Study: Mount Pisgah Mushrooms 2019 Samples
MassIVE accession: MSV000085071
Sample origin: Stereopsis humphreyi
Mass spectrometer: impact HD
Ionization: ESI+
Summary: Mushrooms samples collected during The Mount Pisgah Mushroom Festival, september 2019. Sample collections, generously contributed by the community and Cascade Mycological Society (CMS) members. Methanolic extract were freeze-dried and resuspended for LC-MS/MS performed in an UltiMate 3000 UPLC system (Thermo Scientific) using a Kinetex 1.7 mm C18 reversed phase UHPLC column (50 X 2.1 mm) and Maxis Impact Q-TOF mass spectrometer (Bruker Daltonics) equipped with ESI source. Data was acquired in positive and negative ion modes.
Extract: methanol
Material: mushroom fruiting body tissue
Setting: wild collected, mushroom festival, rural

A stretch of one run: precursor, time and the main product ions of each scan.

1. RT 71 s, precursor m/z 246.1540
68.015	44
82.032	31
83.017	60
84.011	252
84.928	48
84.997	999
86.000	31
86.065	97
95.056	29
96.997	33
102.027	87
110.044	40
116.041	39
119.057	27
120.054	45
129.050	33
130.022	171
144.077	110
146.036	27
154.050	28
155.027	46
160.025	29
167.040	31
175.077	28
178.076	31
180.090	39
180.128	27
185.060	37
186.043	36
187.073	46
191.028	27
193.013	33
198.139	91
228.115	32
244.148	64
246.154	156

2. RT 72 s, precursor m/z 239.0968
68.017	94
70.031	203
79.024	79
82.034	71
83.029	69
84.013	999
93.014	279
94.034	75
95.029	123
98.945	187
102.026	80
106.035	81
108.052	68
109.047	77
110.043	196
112.058	112
115.011	113
118.035	71
120.055	157
121.045	73
122.069	67
125.012	75
127.005	176
130.024	818
132.056	68
134.070	67
136.048	110
138.078	126
151.063	180
152.093	67
162.033	96
164.059	133
178.076	90
196.129	118
206.110	84
207.112	80

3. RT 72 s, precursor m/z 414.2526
84.012	40
95.030	364
111.027	34
113.044	72
121.072	29
127.005	77
136.039	31
137.021	168
147.039	30
149.050	47
150.060	33
165.067	33
185.076	30
186.085	50
221.087	63
222.065	29
237.143	104
265.136	29
267.097	53
279.157	438
280.162	74
282.083	36
289.136	37
291.107	46
303.129	40
309.116	217
311.184	999
312.191	197
327.183	43
331.139	29
338.236	204
339.233	63
368.195	73
370.262	383
371.261	116
412.205	31

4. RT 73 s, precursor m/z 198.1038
68.014	89
77.006	54
79.020	85
81.036	37
83.024	42
84.012	33
84.049	45
91.024	114
93.015	40
93.038	40
94.034	41
95.030	999
96.015	38
97.007	93
98.040	77
105.039	32
106.035	273
107.020	60
107.040	42
108.052	51
111.027	45
118.038	75
121.012	112
121.037	46
124.012	37
126.065	35
133.039	46
134.033	162
135.043	44
137.034	45
139.023	39
150.068	123
152.045	50
154.111	45
180.044	65
198.104	97

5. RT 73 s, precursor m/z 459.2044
83.028	420
84.012	721
86.064	143
96.999	328
111.027	445
115.013	91
127.009	134
128.055	155
129.040	548
130.023	809
136.050	692
147.052	359
165.033	105
167.059	134
182.060	602
183.064	97
184.111	94
186.083	111
187.086	103
195.062	298
211.098	114
212.084	105
213.073	98
223.054	244
239.097	655
240.080	999
241.068	442
242.065	88
257.109	668
258.095	184
305.123	115
337.250	120
349.153	174
374.154	98
380.259	158
459.199	89

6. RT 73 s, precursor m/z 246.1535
84.012	87
84.049	64
84.929	31
84.996	999
85.033	38
86.000	31
86.065	170
91.024	51
93.040	29
98.030	30
100.046	30
102.026	66
107.020	38
107.057	43
110.041	34
120.054	51
121.049	36
129.044	31
130.025	88
130.974	30
136.061	34
138.027	34
139.025	33
141.025	31
144.078	112
154.050	32
155.029	54
158.094	33
166.064	39
180.092	50
182.107	32
185.059	64
187.073	77
198.143	44
244.146	85
246.153	59

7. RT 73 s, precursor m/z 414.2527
95.030	618
96.030	43
111.027	39
113.043	70
127.004	61
130.025	45
137.021	256
137.046	59
138.026	54
149.050	133
149.072	50
156.052	49
158.095	60
184.068	53
185.079	58
186.082	48
221.085	116
222.069	46
237.144	95
261.145	43
267.106	54
279.155	583
280.159	99
291.106	69
293.171	86
309.115	376
311.185	999
312.185	214
325.109	46
338.233	175
339.235	43
368.191	111
370.260	376
371.261	102
394.140	45
412.205	43

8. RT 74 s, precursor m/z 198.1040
68.014	51
70.032	55
78.000	37
79.020	126
82.038	31
83.016	38
84.012	60
84.997	56
91.023	51
93.014	66
93.027	58
95.030	999
96.025	51
97.008	95
97.031	92
98.041	33
103.025	41
106.036	466
111.028	29
120.052	28
121.013	163
121.039	95
122.040	37
126.064	36
133.031	32
134.034	271
135.038	61
136.051	41
137.034	51
138.068	47
139.024	67
150.069	29
157.993	29
163.008	48
165.031	41
198.106	73

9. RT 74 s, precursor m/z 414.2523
95.030	326
111.025	27
113.042	31
121.075	51
127.005	56
130.025	36
134.000	45
136.035	42
137.021	208
138.026	40
149.051	65
158.092	37
169.111	31
185.074	37
186.084	27
199.112	29
221.084	59
222.070	47
237.145	54
261.113	35
261.146	29
279.156	401
280.161	99
293.174	34
303.133	29
309.113	242
309.171	39
310.117	29
311.184	999
312.186	198
335.092	27
338.234	164
339.233	51
368.189	35
370.261	309
371.264	82

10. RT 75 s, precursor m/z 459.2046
83.030	134
84.013	329
96.998	235
111.027	178
115.010	141
127.010	116
128.054	155
129.041	280
130.024	402
132.077	99
136.050	999
137.052	102
147.050	127
165.035	114
182.060	372
183.065	109
185.075	167
195.060	147
196.050	117
212.082	95
214.069	94
223.054	113
239.097	310
240.082	560
241.065	316
242.066	129
257.107	273
258.111	106
260.075	114
278.089	120
305.114	95
337.247	179
349.155	186
373.164	163
380.258	111
457.221	107

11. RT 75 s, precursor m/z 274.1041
70.031	68
83.029	108
84.013	125
93.014	110
95.031	107
107.024	93
109.035	81
110.043	288
119.021	173
120.029	266
120.054	102
121.037	207
122.041	200
123.017	336
128.080	85
130.024	123
132.052	77
133.050	87
134.036	84
137.037	59
144.056	166
146.032	105
147.023	91
149.034	110
156.056	87
159.069	259
160.061	103
172.052	62
184.054	241
188.050	162
201.083	170
211.068	997
212.073	103
228.096	999
229.094	70
274.104	700

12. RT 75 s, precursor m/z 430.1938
86.064	62
110.045	39
124.992	26
127.006	221
128.008	35
130.024	30
136.036	22
152.992	22
156.053	23
185.076	24
187.033	23
194.066	23
236.026	26
250.110	22
263.109	36
265.085	37
267.101	79
283.101	23
291.105	94
299.098	26
307.098	46
309.113	809
310.118	196
325.110	78
327.127	999
328.130	193
329.128	35
335.097	53
343.119	75
353.108	27
368.190	135
371.123	36
386.202	283
387.201	69
388.200	29
428.236	23

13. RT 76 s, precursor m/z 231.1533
68.016	35
69.038	39
70.032	399
71.034	40
72.047	999
73.051	49
84.996	32
86.064	456
87.067	36
94.035	48
95.029	61
95.056	41
98.946	34
105.042	43
107.021	64
107.041	55
107.056	48
109.995	38
116.043	912
122.067	46
123.026	35
127.007	175
130.023	41
132.075	88
133.016	39
134.032	38
136.037	42
139.023	82
140.059	29
149.075	39
152.991	37
156.053	38
160.068	38
189.026	29
203.106	34
205.028	30

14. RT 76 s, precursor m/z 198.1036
68.014	91
78.000	45
79.021	92
84.046	39
93.013	138
95.031	999
96.031	62
97.009	93
98.040	132
106.036	497
107.025	39
111.027	53
118.038	54
120.054	60
121.013	65
122.010	37
123.981	36
125.997	94
126.066	47
133.040	61
134.035	261
139.026	87
139.937	46
140.937	35
151.009	42
152.048	59
152.091	39
154.063	47
158.950	64
168.045	37
180.095	40
198.104	88

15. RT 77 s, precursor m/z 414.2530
95.030	411
96.998	31
113.044	88
121.075	63
127.006	76
130.023	54
137.020	237
138.028	31
149.050	94
149.071	34
158.095	49
161.014	30
162.017	41
184.067	35
185.078	37
186.084	48
221.085	30
222.070	51
235.127	41
237.144	97
239.100	34
265.089	33
279.157	538
280.161	86
291.106	33
309.114	362
310.118	40
311.185	999
312.187	164
327.176	43
338.231	282
339.237	50
368.190	73
370.261	421
371.267	79
394.140	38

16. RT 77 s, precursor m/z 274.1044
72.996	67
95.028	143
107.027	117
109.035	188
110.042	303
119.023	199
120.029	311
121.037	203
122.042	98
123.017	243
123.052	130
127.007	84
130.021	90
132.054	123
146.034	120
147.020	90
156.057	81
159.068	164
160.062	113
167.045	119
168.052	74
170.038	64
172.053	88
183.050	86
183.074	92
184.055	333
185.073	59
188.050	143
193.053	61
199.070	83
200.075	80
201.083	197
211.068	707
228.095	999
229.098	67
274.105	667

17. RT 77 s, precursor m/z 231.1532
70.030	263
71.035	27
72.047	999
73.051	74
81.037	33
84.013	34
84.050	31
86.065	395
86.995	26
94.032	29
95.025	42
99.992	61
105.043	27
110.035	25
110.067	45
116.043	604
120.062	24
125.999	27
127.006	147
128.044	30
129.018	24
132.074	80
133.080	32
138.063	26
139.025	26
142.061	24
146.049	29
154.981	27
168.055	28
177.104	28
180.042	26
181.075	26
185.091	25
191.006	29
201.104	24

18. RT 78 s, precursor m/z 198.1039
60.048	53
68.015	64
70.032	75
84.013	107
91.021	80
92.021	53
93.014	153
95.031	999
97.010	118
98.041	231
103.026	61
106.037	517
109.980	55
110.045	97
112.047	58
118.035	64
121.013	291
122.070	49
124.010	54
126.061	97
129.023	49
134.034	459
134.070	91
135.039	88
137.036	74
139.024	75
139.939	59
152.047	83
152.091	153
154.055	109
163.014	54
173.999	54
180.045	109
190.957	53
198.101	73

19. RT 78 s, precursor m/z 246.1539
83.018	22
84.928	30
84.997	999
86.000	29
86.027	28
86.064	106
91.025	28
95.030	81
99.022	21
100.045	95
101.032	22
124.049	33
127.008	21
128.994	35
130.025	45
135.067	21
139.975	26
144.057	23
144.076	69
154.049	23
155.031	25
155.055	23
156.990	29
159.055	30
170.059	25
180.090	58
185.077	22
187.076	126
192.083	37
193.021	33
198.141	56
206.122	29
210.099	21
212.123	52
244.149	105
246.152	65

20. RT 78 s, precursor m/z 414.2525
95.030	308
113.041	47
121.073	29
127.006	50
134.002	36
136.037	28
137.020	113
149.049	124
151.048	24
158.095	28
185.076	33
186.084	29
191.109	25
191.133	24
221.084	27
224.121	26
235.126	26
237.145	95
238.146	31
253.138	24
267.102	42
279.156	432
280.161	61
304.131	24
309.115	238
309.165	25
310.114	46
311.185	999
312.187	169
313.194	35
338.233	194
339.236	27
368.191	67
370.260	328
371.261	76
412.203	30

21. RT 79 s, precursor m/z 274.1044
68.014	76
70.032	124
84.013	126
86.066	71
95.029	103
107.023	115
109.035	101
110.043	322
119.021	168
120.028	224
120.056	90
121.035	143
122.040	100
123.017	217
123.048	77
128.079	72
130.025	232
132.055	100
145.019	76
146.036	176
147.020	195
148.088	103
156.057	93
159.068	96
160.061	78
170.038	77
184.056	257
185.075	74
188.051	129
201.083	310
211.066	741
212.069	148
217.091	78
228.095	999
229.098	149
274.105	565

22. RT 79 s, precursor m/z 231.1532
68.014	36
70.032	139
72.047	999
73.050	44
74.920	29
84.010	29
84.998	34
86.065	369
87.067	37
95.031	33
98.944	42
105.041	50
106.037	38
110.043	50
110.960	23
116.043	420
117.046	53
119.054	24
120.019	23
124.992	60
125.998	48
127.006	156
128.005	29
132.029	26
132.074	41
143.972	29
145.072	26
146.036	35
159.063	23
162.039	25
164.997	29
170.056	52
170.968	24
186.999	27
220.021	23
229.135	38

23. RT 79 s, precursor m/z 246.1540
68.015	31
70.031	25
82.033	30
83.017	35
84.012	34
84.024	37
84.927	31
84.996	999
86.000	28
86.065	112
91.024	33
93.011	24
93.039	42
95.032	24
95.056	25
98.944	25
100.045	39
110.042	26
113.077	33
119.035	41
132.056	50
141.078	24
144.058	39
144.077	67
148.048	28
149.070	26
158.046	43
180.093	102
185.054	51
185.090	28
187.075	79
192.079	48
198.143	42
228.117	30
244.145	65
246.153	76

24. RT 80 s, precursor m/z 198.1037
68.016	84
70.031	48
79.022	123
83.029	69
84.023	126
91.024	53
93.012	92
95.029	999
96.022	67
98.036	80
98.944	95
106.036	808
107.020	54
118.034	48
120.053	85
121.012	277
124.047	67
126.062	55
128.058	59
134.035	442
135.053	66
139.025	141
152.049	74
152.093	112
154.052	123
176.958	86
198.103	92

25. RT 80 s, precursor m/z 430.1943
86.065	33
88.008	50
124.994	31
125.999	32
127.005	215
128.009	28
128.056	20
153.024	22
155.057	21
171.000	36
185.075	28
186.084	21
201.105	37
210.104	22
225.067	29
227.050	37
265.086	26
267.100	48
291.103	88
292.107	23
309.114	801
310.117	188
311.115	54
324.136	23
325.117	46
327.126	999
328.130	203
329.121	90
335.096	44
343.121	92
353.106	31
368.189	95
369.196	24
371.117	46
386.202	336
387.207	62

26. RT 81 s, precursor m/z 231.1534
69.037	69
70.031	396
72.047	999
84.010	39
84.024	42
84.928	62
84.997	72
85.029	40
86.029	59
86.065	305
91.023	69
93.040	50
95.028	73
98.028	52
98.983	39
109.039	39
110.044	90
116.043	437
119.034	39
127.007	195
128.007	88
132.076	91
139.024	42
140.045	48
143.002	63
151.002	39
152.045	86
159.062	55
160.022	43
161.071	44
179.076	39
196.053	100
212.081	54

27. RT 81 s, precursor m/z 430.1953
70.032	29
86.064	46
88.008	49
116.042	42
124.990	33
127.005	168
130.025	44
154.072	28
184.068	36
201.069	27
201.103	58
221.085	26
227.050	36
231.154	25
253.097	27
263.109	41
267.102	66
289.083	26
291.102	91
307.099	42
309.115	831
310.119	143
311.110	46
325.115	37
327.127	999
328.130	170
329.124	60
343.125	40
344.124	39
353.106	95
368.191	105
371.118	74
385.203	28
386.203	311
387.204	88
411.177	28

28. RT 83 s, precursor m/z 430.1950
86.062	45
95.029	29
127.006	154
130.024	66
147.053	36
154.071	45
168.058	26
182.071	37
184.071	26
185.077	39
186.082	28
201.104	90
217.098	32
227.051	30
258.113	30
267.104	62
291.071	27
291.103	87
309.115	850
310.118	122
311.111	43
325.110	74
327.126	999
328.128	203
329.126	83
335.098	50
343.126	87
353.106	99
354.112	37
368.192	99
371.122	42
372.119	26
384.202	27
386.202	277
387.207	55
388.200	47

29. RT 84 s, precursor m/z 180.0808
77.006	44
91.024	118
93.037	56
97.940	24
103.024	369
104.027	46
105.015	37
106.035	22
118.039	50
120.025	22
120.054	999
121.039	67
121.053	83
122.071	28
134.033	49
150.035	20

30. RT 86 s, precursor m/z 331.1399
68.016	318
70.031	166
84.013	277
86.065	120
93.015	340
104.078	90
110.044	95
120.054	200
124.021	100
129.040	95
130.024	532
134.043	112
138.041	91
140.046	105
146.031	91
150.043	98
152.048	164
154.072	108
155.022	127
168.053	187
170.038	92
170.067	93
176.062	217
182.075	133
185.079	149
189.026	90
196.128	148
198.067	256
200.084	110
204.056	144
214.124	95
221.086	268
222.070	999
228.097	97
239.098	303
329.154	214

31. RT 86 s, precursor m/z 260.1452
68.017	20
70.030	65
84.013	46
84.024	60
84.998	22
86.028	30
86.063	44
93.015	21
94.034	28
96.027	24
98.031	25
104.079	22
107.031	20
111.026	33
128.056	31
130.022	44
133.075	22
145.019	26
152.095	99
170.032	26
180.092	22
182.098	27
185.077	39
188.051	32
196.125	607
197.125	52
198.103	195
200.102	28
205.091	23
212.121	42
214.138	41
223.064	23
224.118	44
242.133	999
243.135	63
260.144	240

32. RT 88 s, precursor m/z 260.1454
70.029	28
84.023	126
84.049	30
86.028	39
86.065	72
95.029	31
98.948	38
107.027	33
110.042	59
120.054	72
124.053	31
124.972	80
127.006	56
128.055	88
130.022	35
134.042	36
146.037	37
152.094	190
154.062	29
154.102	45
166.060	29
184.052	41
188.051	63
196.124	650
197.048	32
197.124	73
198.105	350
199.107	42
200.109	30
214.136	28
224.121	63
242.133	999
243.136	119
244.091	35
258.135	30
260.145	296

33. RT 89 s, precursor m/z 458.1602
84.013	56
86.064	83
96.998	281
111.027	88
115.009	81
127.012	212
136.050	999
137.054	151
147.053	50
160.053	89
175.039	132
178.065	102
180.067	62
182.061	701
183.064	59
185.075	52
195.056	52
196.049	46
206.066	47
211.087	69
224.075	69
232.081	66
239.098	52
250.095	57
267.045	256
268.049	48
278.089	50
285.054	84
305.121	112
331.143	47
348.167	106
352.134	47
398.141	46
455.171	241
456.176	105
458.164	63

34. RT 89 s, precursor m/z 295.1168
84.013	186
86.064	43
91.024	138
92.026	29
94.033	36
103.024	91
107.020	35
110.041	45
118.039	48
119.022	178
120.053	999
121.058	104
130.025	52
130.977	34
131.023	84
134.069	38
135.065	35
136.050	947
137.047	31
140.045	49
144.043	37
145.049	30
149.038	35
159.061	35
166.064	158
166.110	35
170.077	45
182.030	29
184.095	36
185.077	33
186.070	171
230.100	94
231.097	29
232.084	71
276.145	29
278.093	37

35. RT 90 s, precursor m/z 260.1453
68.016	26
70.031	28
84.014	59
84.022	79
85.000	35
85.016	26
86.065	78
95.030	37
96.023	31
99.993	22
103.024	21
118.037	32
120.052	41
124.973	49
128.056	42
129.040	23
130.024	33
137.069	24
138.039	30
144.055	26
152.094	117
182.098	23
184.048	22
188.052	44
196.125	546
197.126	34
198.104	279
199.107	27
200.110	27
212.118	21
214.138	50
224.122	46
241.014	22
242.133	999
243.137	90
260.145	274

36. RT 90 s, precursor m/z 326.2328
68.015	30
69.000	22
84.013	47
84.997	43
95.030	520
95.055	26
96.035	66
110.042	66
120.053	31
123.023	24
125.998	31
127.003	38
130.026	45
134.034	34
136.052	28
140.085	28
148.054	28
152.049	30
156.053	64
156.115	21
179.132	35
180.045	77
181.079	22
182.107	42
185.075	44
186.087	27
192.011	22
198.068	44
206.058	21
210.104	30
223.163	999
224.166	138
249.145	21
265.141	21
282.173	27
282.240	199

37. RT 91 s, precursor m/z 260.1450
70.032	36
84.023	119
86.064	31
93.038	33
95.028	32
109.049	28
110.041	57
116.045	34
119.058	43
120.054	57
124.974	49
128.055	85
132.055	29
136.052	29
144.059	34
146.036	29
148.087	33
152.094	178
154.104	34
157.067	38
159.064	39
169.059	31
170.037	28
184.052	38
186.079	33
196.125	796
197.129	83
198.104	426
199.108	84
201.121	32
212.119	36
214.140	47
224.122	70
242.134	999
243.137	106
260.144	371

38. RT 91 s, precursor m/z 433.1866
86.065	195
88.008	108
112.010	83
127.006	153
130.026	96
154.071	69
154.110	90
180.047	62
183.089	56
186.086	63
189.102	117
201.104	277
219.054	63
221.084	108
222.068	83
227.050	320
228.055	68
229.097	63
265.092	56
267.103	127
291.102	167
309.114	982
310.119	340
311.116	85
327.126	999
328.129	379
329.125	174
332.127	62
335.094	84
347.088	57
353.108	95
368.189	57
386.200	181
387.207	183
388.200	54
431.188	64

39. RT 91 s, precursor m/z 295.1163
84.013	196
86.065	34
91.023	143
103.026	153
107.022	34
109.043	25
111.018	25
118.037	47
119.022	209
119.045	38
120.053	999
121.056	64
128.055	33
130.023	84
131.023	101
132.053	35
136.050	829
137.054	50
144.041	39
146.039	26
147.036	26
147.069	40
148.992	28
166.065	107
168.063	29
170.074	50
180.081	39
184.092	31
185.077	33
186.071	90
230.099	75
231.105	26
232.079	74
248.112	52
276.118	35
278.086	26

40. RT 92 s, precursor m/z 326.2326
84.996	28
93.015	35
95.030	710
111.027	36
120.053	52
120.969	40
122.037	23
125.999	29
130.025	42
131.054	34
134.034	71
136.045	41
137.038	43
138.072	24
139.024	24
151.062	24
152.051	44
156.054	96
165.034	26
165.080	29
170.081	23
171.092	29
179.133	56
180.045	74
182.109	55
185.076	37
194.075	28
198.069	91
210.105	29
223.163	999
224.165	94
239.158	57
264.104	27
282.241	173
308.148	27
324.142	29
